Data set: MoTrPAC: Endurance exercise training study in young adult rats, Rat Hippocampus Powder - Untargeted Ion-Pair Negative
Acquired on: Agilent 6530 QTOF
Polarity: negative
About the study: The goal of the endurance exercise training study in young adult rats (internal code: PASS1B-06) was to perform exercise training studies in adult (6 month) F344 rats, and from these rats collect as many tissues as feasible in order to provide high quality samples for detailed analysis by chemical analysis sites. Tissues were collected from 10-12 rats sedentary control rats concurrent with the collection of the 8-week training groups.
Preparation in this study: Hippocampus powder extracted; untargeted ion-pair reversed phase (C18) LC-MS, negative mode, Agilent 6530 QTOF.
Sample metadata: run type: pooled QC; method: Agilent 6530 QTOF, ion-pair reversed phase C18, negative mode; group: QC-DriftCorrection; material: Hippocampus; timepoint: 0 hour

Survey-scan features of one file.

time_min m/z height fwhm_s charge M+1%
1.13 1058.448 3.1e3 6 - -
1.13 1026.871 3.0e3 5 - -
1.13 1082.417 3.0e3 5 - -
1.13 942.865 2.9e3 6 - -
1.13 1009.954 2.9e3 11 - -
1.13 1033.432 2.8e3 5 2 121
1.13 950.915 2.8e3 6 - -
1.13 1091.029 2.8e3 5 - -
1.13 1165.424 2.6e3 7 - -
1.13 551.064 2.6e3 5 - -
1.13 486.036 2.5e3 5 - -
1.13 1179.405 2.5e3 4 2 198
1.13 1093.911 2.4e3 5 - -
1.13 934.940 2.4e3 5 - -
1.13 1065.443 2.4e3 5 - -
1.13 1077.933 2.2e3 6 - -
1.13 783.061 2.2e3 5 - -
1.13 1097.895 2.2e3 9 - -
1.13 1081.423 2.2e3 5 - -
1.13 999.912 2.0e3 4 - -
1.13 881.965 1.7e3 5 - -
1.13 1038.849 1.7e3 5 - -
1.17 1026.938 3.6e3 6 - -
1.20 521.033 2.9e3 7 - -
1.23 127.051 2.5e3 3 - -
1.23 573.219 1.8e3 4 - -
1.25 660.156 4.0e3 4 - -
1.25 410.126 3.9e3 4 - -
1.25 278.981 2.6e3 7 - -
1.25 794.111 2.4e3 4 - -
1.25 286.979 2.4e3 5 - -
1.25 528.108 2.2e3 4 - -
1.27 973.207 3.7e3 4 - -
1.27 459.141 2.5e3 5 - -
1.27 596.163 1.7e3 5 - -
1.30 726.215 4.8e3 3 - -
1.30 1156.402 4.1e3 3 - -
1.30 364.093 2.9e3 5 - -
1.30 394.106 1.5e3 9 - -
1.30 385.146 1.1e3 7 - -
1.30 831.255 1.0e3 5 - -
1.32 601.202 3.9e3 5 1 26
1.32 470.133 2.3e3 5 - -
1.32 863.340 1.7e3 4 - -
1.32 664.302 1.4e3 4 - -
1.32 1163.468 1.4e3 4 - -
1.33 1041.493 4.1e3 5 1 58
1.33 407.201 2.5e3 5 - -
1.33 388.162 2.5e3 5 - -
1.33 519.221 2.2e3 4 - -
1.33 669.339 2.2e3 5 - -
1.33 276.132 1.6e3 5 - -
1.33 367.104 1.2e3 6 - -
1.35 1073.393 3.8e3 5 1 45
1.35 1079.449 1.9e3 5 - -
1.35 1193.618 1.6e3 5 - -
1.35 670.267 1.4e3 5 - -
1.35 800.413 1.2e3 5 - -
1.35 669.202 1.1e3 10 - -
1.37 452.137 3.4e3 4 - -
1.37 1045.011 3.4e3 7 1 23
1.37 589.264 3.0e3 4 1 50
1.37 277.059 2.6e3 5 - -
1.37 464.247 2.5e3 4 - -
1.37 333.179 1.5e3 4 - -
1.37 796.286 1.4e3 4 1 50
1.37 539.196 1.2e3 4 - -
1.37 472.177 1.2e3 5 - -
1.37 298.114 1.1e3 6 - -
1.37 430.151 1.1e3 5 - -
1.38 466.124 3.6e3 10 - -
1.40 265.027 4.2e3 4 - -
1.40 575.268 4.2e3 4 - -
1.40 716.286 3.1e3 4 - -
1.40 627.265 2.2e3 3 - -
1.40 271.082 1.8e3 4 - -
1.40 879.281 9.8e2 8 - -
1.42 637.214 4.6e3 4 1 23
1.42 867.255 4.0e3 4 - -
1.42 909.303 3.9e3 4 - -
1.42 768.281 3.7e3 3 - -
1.42 857.306 3.6e3 3 - -
1.42 543.172 3.0e3 4 - -
1.42 1040.372 2.5e3 3 - -
1.42 397.113 1.4e3 5 - -
1.43 694.138 4.1e3 4 - -
1.43 78.960 3.9e3 14 - -
1.43 422.051 3.7e3 5 - -
1.43 919.251 3.5e3 6 1 33
1.43 1060.269 3.4e3 4 1 33
1.43 835.158 3.1e3 4 - -
1.43 553.120 3.0e3 4 - -
1.43 1008.274 2.8e3 4 - -
1.43 617.148 2.7e3 4 - -
1.43 1050.322 2.3e3 4 - -
1.43 889.234 2.2e3 4 1 43
1.43 1191.337 1.8e3 4 - -
1.43 383.098 1.6e3 18 - -
1.43 242.080 1.6e3 6 - -
1.43 633.119 1.5e3 4 - -
